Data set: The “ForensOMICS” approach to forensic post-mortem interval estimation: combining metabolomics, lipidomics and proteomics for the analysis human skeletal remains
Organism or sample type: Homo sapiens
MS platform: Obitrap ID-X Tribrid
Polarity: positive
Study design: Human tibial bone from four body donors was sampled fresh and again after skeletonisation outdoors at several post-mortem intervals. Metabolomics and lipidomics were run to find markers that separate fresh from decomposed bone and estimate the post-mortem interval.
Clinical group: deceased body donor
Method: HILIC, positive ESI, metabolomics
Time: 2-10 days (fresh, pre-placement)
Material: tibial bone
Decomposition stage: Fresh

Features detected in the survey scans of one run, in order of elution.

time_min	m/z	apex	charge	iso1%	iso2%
7.75	626.0610	5.0e4	-	-	-
7.75	382.2442	4.9e4	-	-	-
7.77	297.1911	2.8e5	1	13	-
7.77	444.2804	6.2e4	-	-	-
7.78	328.1605	6.3e4	-	-	-
7.78	540.2757	5.9e4	-	-	-
7.80	145.0966	2.5e5	1	9	-
7.81	118.0858	2.8e5	-	-	-
7.81	372.2587	1.2e5	1	22	-
7.81	416.2846	1.2e5	-	-	-
7.81	131.1174	8.5e4	-	-	-
7.81	819.5082	6.7e4	-	-	-
7.81	708.5092	5.6e4	-	-	-
7.81	285.1912	5.4e4	-	-	-
7.81	510.4349	4.9e4	-	-	-
7.84	173.4619	1.1e5	-	-	-
7.84	611.3130	8.3e4	-	-	-
7.84	721.5043	7.9e4	-	-	-
7.84	430.2645	7.8e4	1	24	-
7.87	288.1908	1.3e5	-	-	-
7.87	258.1803	5.5e4	-	-	-
7.87	345.1874	5.2e4	-	-	-
7.88	383.1921	6.7e4	-	-	-
7.89	141.9581	9.6e4	-	-	-
7.89	240.1334	9.1e4	-	-	-
7.89	230.1604	8.1e4	-	-	-
7.89	182.9845	5.3e4	-	-	-
7.89	358.2073	5.1e4	-	-	-
7.90	313.1496	1.9e5	1	14	-
7.90	230.1855	2.6e5	1	11	-
7.90	343.0049	7.0e4	-	-	-
7.90	942.4690	5.5e4	1	39	-
7.91	400.1858	5.0e4	-	-	-
7.94	444.0557	1.7e5	-	-	-
7.94	554.0554	1.3e5	1	52	37
7.94	173.4588	6.1e4	-	-	-
7.94	389.0560	5.7e4	-	-	-
7.94	707.0734	5.0e4	-	-	-
7.95	340.0465	4.1e5	-	-	-
7.95	336.0521	2.7e5	-	-	-
7.95	287.0431	2.7e5	-	-	-
7.95	283.0490	2.6e5	-	-	-
7.95	717.0586	2.1e5	1	9	41
7.95	709.0705	1.9e5	1	15	-
7.95	342.0435	1.6e5	-	-	-
7.95	177.0429	1.4e5	-	-	-
7.95	179.0399	1.3e5	-	-	-
7.95	551.0598	1.0e5	-	-	-
7.95	232.0430	4.9e4	-	-	-
7.96	446.0526	1.9e5	1	11	68
7.96	553.0568	1.8e5	-	-	-
7.96	393.0500	1.7e5	-	-	-
7.96	391.0529	1.6e5	-	-	-
7.96	552.0584	1.4e5	-	-	-
7.96	499.0556	1.4e5	-	-	-
7.96	497.0587	1.0e5	-	-	-
7.96	501.0528	9.5e4	-	-	-
7.96	872.0730	9.2e4	-	-	-
7.96	874.0699	9.2e4	1	85	63
7.96	873.0719	8.9e4	-	-	-
7.96	395.0468	8.5e4	-	-	-
7.96	289.0401	8.4e4	-	-	-
7.96	550.0613	7.8e4	-	-	-
7.96	442.0587	7.0e4	-	-	-
7.96	605.0613	6.2e4	1	37	76
7.96	450.0468	5.4e4	-	-	-
7.99	157.1079	9.4e4	-	-	-
8.01	652.4096	7.4e4	-	-	-
8.01	416.2849	6.7e4	-	-	-
8.01	460.3108	5.8e4	-	-	-
8.01	245.1851	5.5e4	-	-	-
8.01	646.4670	5.1e4	-	-	-
8.02	583.3227	8.6e4	1	30	-
8.02	372.2589	7.8e4	-	-	-
8.02	601.3332	6.7e4	-	-	-
8.03	126.0545	2.4e5	-	-	-
8.03	141.9581	1.7e5	-	-	-
8.03	792.0595	1.1e5	-	-	-
8.03	111.0912	1.0e5	-	-	-
8.03	229.1540	9.5e4	-	-	-
8.03	125.9858	7.8e4	-	-	-
8.03	284.2059	7.0e4	-	-	-
8.03	328.2320	6.9e4	-	-	-
8.03	577.3653	5.2e4	2	38	-
8.03	289.2364	5.0e4	-	-	-
8.04	129.1018	6.4e4	-	-	-
8.05	140.0814	1.1e5	-	-	-
8.05	123.0548	1.1e5	-	-	-
8.06	173.4609	1.0e5	-	-	-
8.06	216.1700	6.2e4	-	-	-
8.08	112.8953	1.3e5	-	-	-
8.08	297.1314	9.5e4	-	-	-
8.08	264.8436	6.4e4	-	-	-
8.09	282.8150	6.0e4	-	-	-
8.10	128.0812	1.7e5	-	-	-
8.10	280.8175	1.1e5	-	-	-
8.10	534.6985	7.9e4	-	-	-
8.11	532.7008	1.1e5	-	-	-
8.11	661.8028	1.1e5	-	-	-
8.11	121.0837	8.9e4	-	-	-
8.11	208.0129	8.8e4	-	-	-
8.11	394.1844	6.9e4	-	-	-
8.11	330.2124	6.1e4	-	-	-
8.11	296.1151	5.8e4	-	-	-
8.11	776.4575	5.4e4	-	-	-
8.11	663.8008	5.3e4	-	-	-
8.11	448.7401	5.0e4	-	-	-
8.12	696.6760	5.5e4	-	-	-
8.13	878.5732	2.6e5	1	28	90
8.13	409.9200	1.7e5	-	-	-
8.13	780.6372	6.7e4	-	-	-
8.13	411.9181	6.0e4	-	-	-
8.13	577.8412	5.8e4	-	-	-
8.13	384.1873	5.7e4	-	-	-
8.14	626.6906	3.3e5	-	-	-
8.14	254.1602	3.2e5	1	12	-
8.14	710.6516	3.0e5	1	11	76
8.14	964.5330	2.3e5	1	17	34
8.14	124.9222	2.1e5	-	-	-
8.14	628.6889	2.1e5	-	-	-
8.14	962.5348	1.9e5	1	43	-
8.14	374.8081	1.3e5	-	-	-
8.14	636.3825	1.3e5	-	-	-
8.14	546.7261	1.3e5	-	-	-
8.14	183.0524	1.1e5	-	-	-
8.14	146.1049	1.0e5	-	-	-
8.14	614.3693	9.4e4	-	-	-
8.14	422.1429	8.0e4	-	-	-
8.14	732.4320	7.8e4	-	-	-
8.14	212.0790	7.6e4	-	-	-
8.14	790.9749	7.5e4	-	-	-
8.14	262.1865	7.3e4	-	-	-
8.14	294.8424	7.1e4	-	-	-
8.14	798.6092	7.1e4	-	-	-
8.14	462.7657	6.6e4	-	-	-
8.14	882.5711	6.4e4	-	-	-
8.14	921.5533	6.3e4	1	85	49
8.14	622.3663	6.0e4	-	-	-
8.14	758.4975	6.0e4	-	-	-
8.14	493.8808	5.9e4	-	-	-
8.14	655.9282	5.7e4	-	-	-
8.14	688.4056	5.6e4	-	-	-
8.14	856.5116	5.5e4	-	-	-
8.14	376.8063	5.5e4	-	-	-
8.14	644.8815	5.3e4	-	-	-
8.14	626.9200	5.2e4	-	-	-
8.15	794.6125	3.0e5	1	14	81
8.15	630.6875	5.6e4	-	-	-
8.16	714.6481	7.7e4	-	-	-
8.16	946.5603	6.8e4	-	-	-
8.17	694.6776	1.0e5	-	-	-
8.17	864.5977	6.2e4	-	-	-
8.18	526.7558	1.9e5	-	-	-
8.18	313.8514	1.3e5	-	-	-
8.18	702.4210	1.1e5	2	89	-
8.18	724.4345	1.1e5	2	77	-
8.18	625.9178	9.2e4	2	75	-
8.18	778.6388	9.1e4	-	-	-
8.18	268.1049	8.9e4	-	-	-
8.18	862.5992	8.5e4	-	-	-
8.18	603.9048	8.1e4	2	70	-
8.18	528.7540	8.1e4	-	-	-
8.18	636.8839	8.0e4	2	69	-
8.18	570.3433	7.8e4	2	72	-
8.18	713.9701	7.2e4	2	73	-
8.18	717.3648	6.7e4	-	-	-
8.18	397.8130	5.8e4	-	-	-
8.18	612.7152	5.8e4	-	-	-
8.18	537.8657	5.6e4	2	46	-
8.18	834.4992	5.2e4	2	74	-
8.18	589.8892	5.1e4	-	-	-
8.18	354.8157	5.0e4	-	-	-
8.18	752.3855	5.0e4	2	89	-
8.19	409.1828	3.2e5	1	25	-
8.19	453.2087	2.9e5	1	19	-
8.19	188.0700	2.7e5	1	14	-
8.19	365.1568	2.6e5	1	18	-
8.19	497.2347	2.3e5	1	19	-
8.19	541.2604	1.9e5	-	-	-
8.19	321.1301	1.8e5	-	-	-
8.19	233.0778	1.7e5	-	-	-
8.19	205.0965	1.6e5	-	-	-
8.19	277.1039	1.5e5	-	-	-
8.19	658.3956	1.4e5	2	67	-
8.19	281.0079	1.3e5	-	-	-
8.19	442.7950	1.3e5	-	-	-
8.19	585.2868	1.3e5	1	35	-
8.19	680.4083	1.2e5	2	95	-
8.19	746.4476	1.2e5	2	93	-
8.19	647.9309	1.1e5	2	86	-
8.19	610.7166	1.1e5	-	-	-
8.19	669.9440	1.0e5	2	56	-
8.19	592.3566	9.1e4	2	68	-
8.19	768.4603	8.9e4	2	78	-
8.19	790.4733	8.8e4	1	51	-
8.19	629.3126	8.2e4	-	-	-
8.19	757.9958	8.1e4	-	-	-
8.19	673.3382	8.0e4	1	59	-
8.19	600.3540	6.9e4	2	57	-
8.19	761.3902	6.8e4	-	-	-
8.19	735.9834	6.6e4	2	90	-
8.19	710.4188	6.6e4	2	81	-
8.19	622.8684	6.4e4	-	-	-
8.19	666.3925	6.3e4	2	81	-
8.19	812.4860	6.3e4	2	129	-
8.19	948.5588	6.3e4	-	-	-
8.19	614.8709	6.2e4	2	73	-
8.19	581.8916	6.1e4	-	-	-
8.19	818.4240	6.0e4	-	-	-
8.19	644.3796	5.9e4	-	-	-
8.19	969.6448	5.8e4	-	-	-
8.19	732.9336	5.6e4	-	-	-
8.19	780.0086	5.5e4	2	100	-
8.19	925.6191	5.4e4	-	-	-
8.19	578.3402	5.4e4	1	51	-
8.19	567.8759	5.3e4	-	-	-
8.19	493.1792	5.2e4	-	-	-
8.19	664.3336	5.0e4	2	50	-
8.19	699.9542	5.0e4	-	-	-
8.19	519.1949	4.9e4	-	-	-
8.19	730.3726	4.9e4	2	91	-
8.20	358.8339	8.5e4	-	-	-
8.20	559.8786	5.1e4	2	52	-
8.20	280.1049	3.7e5	1	12	-
8.20	242.1491	3.7e5	1	10	-
8.20	274.8724	2.8e5	-	-	-
8.20	691.9571	9.8e4	2	69	-
8.20	677.9414	5.2e4	2	71	-
8.21	190.9113	8.6e4	-	-	-
8.21	510.7821	6.7e4	-	-	-
8.21	276.8705	6.4e4	-	-	-
8.22	173.4594	9.0e4	-	-	-
8.22	264.8437	7.8e4	-	-	-
8.23	637.4665	2.5e5	-	-	-
8.23	410.2029	1.3e5	-	-	-
8.23	689.9918	1.1e5	-	-	-
8.23	297.1314	9.6e4	-	-	-
8.23	368.1691	8.5e4	-	-	-
8.23	427.1967	7.7e4	-	-	-
8.23	247.1281	7.6e4	-	-	-
8.23	643.4044	6.4e4	-	-	-
8.23	327.1057	5.9e4	-	-	-
8.23	258.8986	5.2e4	-	-	-
8.23	178.1220	5.0e4	-	-	-
8.23	494.8101	5.0e4	-	-	-
8.25	230.1603	7.0e4	-	-	-
8.26	186.1119	3.2e5	1	10	-
8.27	118.0858	3.3e5	-	-	-
8.27	481.2397	2.1e5	1	15	-
8.27	203.1384	2.1e5	1	11	-
8.27	184.9850	1.3e5	-	-	-
8.27	601.9397	1.0e5	-	-	-
8.27	414.1978	9.4e4	-	-	-
8.27	303.8828	7.7e4	-	-	-
8.27	192.1377	6.8e4	-	-	-
8.27	538.0098	6.2e4	-	-	-
8.27	186.9803	5.2e4	-	-	-
8.28	513.3857	5.5e4	-	-	-
8.29	117.1382	1.3e5	-	-	-
8.29	313.1974	1.1e5	-	-	-
8.31	169.0966	5.7e4	-	-	-
8.34	286.1753	2.6e5	1	16	-
8.34	216.1336	1.8e5	-	-	-
8.34	131.1175	1.8e5	-	-	-
8.34	144.9816	1.7e5	-	-	-
8.34	792.0597	1.3e5	1	18	-
8.34	711.5031	1.1e5	-	-	-
8.34	114.0909	1.1e5	-	-	-
8.34	623.9526	1.1e5	-	-	-
8.34	755.5294	9.6e4	-	-	-
8.34	301.1974	8.6e4	-	-	-
8.34	638.4698	8.1e4	-	-	-
8.34	579.9265	6.7e4	-	-	-
8.34	327.2004	6.6e4	-	-	-
8.34	836.0856	6.5e4	-	-	-
8.34	141.0766	6.0e4	-	-	-
8.34	537.6751	5.5e4	-	-	-
8.34	858.0987	4.9e4	-	-	-
8.35	593.4405	2.0e5	-	-	-
8.35	615.4533	2.0e5	-	-	-
8.35	242.1603	1.4e5	-	-	-
8.35	344.2273	1.2e5	-	-	-
8.35	329.1446	1.0e5	-	-	-
8.35	522.9997	7.0e4	-	-	-
8.35	553.7235	5.9e4	-	-	-
8.35	563.4017	5.1e4	-	-	-
8.37	106.0858	5.2e4	-	-	-
8.38	254.1602	1.0e5	-	-	-
8.38	345.2125	7.3e4	-	-	-
8.38	202.1544	5.9e4	-	-	-
8.39	342.2125	6.1e4	-	-	-
8.41	216.1448	7.1e4	-	-	-
8.44	441.2084	3.0e5	1	23	-
8.44	687.4303	8.3e4	-	-	-
8.44	140.0676	7.1e4	-	-	-
8.44	904.6907	5.9e4	-	-	-
8.45	126.0544	2.3e5	-	-	-
8.45	463.1904	1.6e5	1	16	-
8.45	271.1755	1.5e5	1	14	-
8.45	226.1542	1.1e5	-	-	-
8.45	400.1822	7.1e4	-	-	-
8.45	293.1574	6.2e4	-	-	-
8.47	173.4608	8.9e4	-	-	-
8.47	130.0857	5.2e4	-	-	-
8.47	117.1381	1.2e5	-	-	-
8.47	354.2128	1.0e5	1	17	-
8.50	200.1135	5.3e4	-	-	-
8.52	337.1859	6.0e4	-	-	-
8.52	426.1978	5.8e4	-	-	-
8.53	200.1387	1.9e5	1	10	-
8.53	283.1743	1.2e5	-	-	-
8.53	512.2454	8.4e4	1	14	-
8.53	709.4439	7.4e4	-	-	-
8.53	370.1717	6.6e4	-	-	-
8.53	797.4958	5.3e4	-	-	-
8.54	244.1648	5.8e4	-	-	-
8.56	413.2502	6.0e4	-	-	-
8.57	538.2606	1.2e5	1	36	-
8.57	345.1438	9.3e4	1	18	-
8.57	609.2972	9.3e4	1	28	-
8.57	560.2425	5.1e4	-	-	-
8.59	313.1973	5.0e4	-	-	-
8.60	583.2820	7.2e4	1	27	-
8.60	173.4599	6.6e4	-	-	-
8.60	215.1383	5.2e4	-	-	-
8.62	130.0858	5.9e4	-	-	-
8.63	313.1860	9.2e4	-	-	-
8.63	428.2495	5.4e4	-	-	-
8.63	441.2085	4.9e4	-	-	-
8.64	637.9682	1.8e5	-	-	-
8.64	623.4506	1.4e5	-	-	-
8.64	342.2126	1.2e5	1	15	-
8.64	660.4829	7.7e4	-	-	-
8.64	731.4564	4.9e4	-	-	-
8.65	117.1382	1.5e5	-	-	-
8.65	689.4899	1.4e5	-	-	-
8.65	189.1227	1.4e5	-	-	-
8.65	770.0462	1.2e5	1	30	-
8.65	667.9788	9.8e4	-	-	-
8.65	173.4620	9.8e4	-	-	-
8.65	537.2652	8.4e4	-	-	-
8.65	328.2320	8.3e4	-	-	-
8.65	284.2059	7.1e4	-	-	-
8.65	169.1694	6.5e4	-	-	-
8.65	460.3108	5.4e4	-	-	-
8.65	493.6492	5.0e4	-	-	-
8.65	581.7008	4.9e4	3	79	-
8.69	245.1600	1.8e5	1	15	-
8.70	184.9849	1.7e5	-	-	-
8.70	385.1713	1.4e5	1	22	-
8.70	139.9874	1.3e5	-	-	-
8.70	306.8917	1.3e5	-	-	-
8.70	143.9585	9.6e4	-	-	-
8.70	117.1018	9.2e4	-	-	-
8.70	140.9952	7.3e4	-	-	-
8.70	284.1232	6.0e4	-	-	-
8.70	186.9804	5.9e4	-	-	-
8.70	159.1123	5.9e4	-	-	-
8.70	100.0753	5.6e4	-	-	-
8.70	274.1752	5.5e4	-	-	-
8.70	308.8872	5.1e4	-	-	-
8.70	157.0967	4.9e4	-	-	-
8.71	241.1539	2.3e5	-	-	-
8.72	115.0862	1.6e5	-	-	-
8.73	320.1707	1.6e5	1	16	-
8.74	167.0810	1.0e5	-	-	-
8.74	113.1069	7.3e4	-	-	-
8.74	328.1968	6.6e4	-	-	-
8.74	350.1792	5.8e4	-	-	-
8.74	499.2866	5.3e4	-	-	-
8.75	138.0544	1.3e5	-	-	-
8.75	383.2285	7.7e4	-	-	-
8.75	538.2606	7.5e4	1	24	-
8.78	138.0545	3.6e5	1	6	-
8.78	339.2021	1.9e5	1	22	-
8.78	425.2502	1.1e5	1	20	-
8.78	125.9858	1.0e5	-	-	-
8.78	621.3915	8.2e4	-	-	-
8.78	356.2285	7.4e4	-	-	-
8.78	186.0868	6.1e4	-	-	-
8.78	690.4931	5.4e4	-	-	-
8.78	992.7425	5.3e4	-	-	-
8.78	501.3025	5.3e4	1	33	-
8.78	709.9450	4.9e4	-	-	-
8.78	384.2344	4.9e4	-	-	-
8.79	257.1601	1.4e5	1	12	-
8.79	400.1821	8.3e4	-	-	-
8.79	422.1642	6.4e4	-	-	-
8.79	175.1184	5.5e4	-	-	-
8.82	126.0545	2.2e5	-	-	-
8.82	615.9549	1.8e5	1	14	-
8.82	447.2320	1.3e5	1	15	-
8.82	313.1973	7.3e4	-	-	-
8.82	616.4567	6.6e4	2	39	-
8.82	260.1597	6.4e4	-	-	-
8.82	167.1537	5.8e4	-	-	-
8.82	775.4824	5.4e4	2	72	-
8.82	592.4175	5.3e4	3	73	-
8.83	703.5053	3.0e5	2	58	-
8.83	681.4923	3.0e5	2	64	-
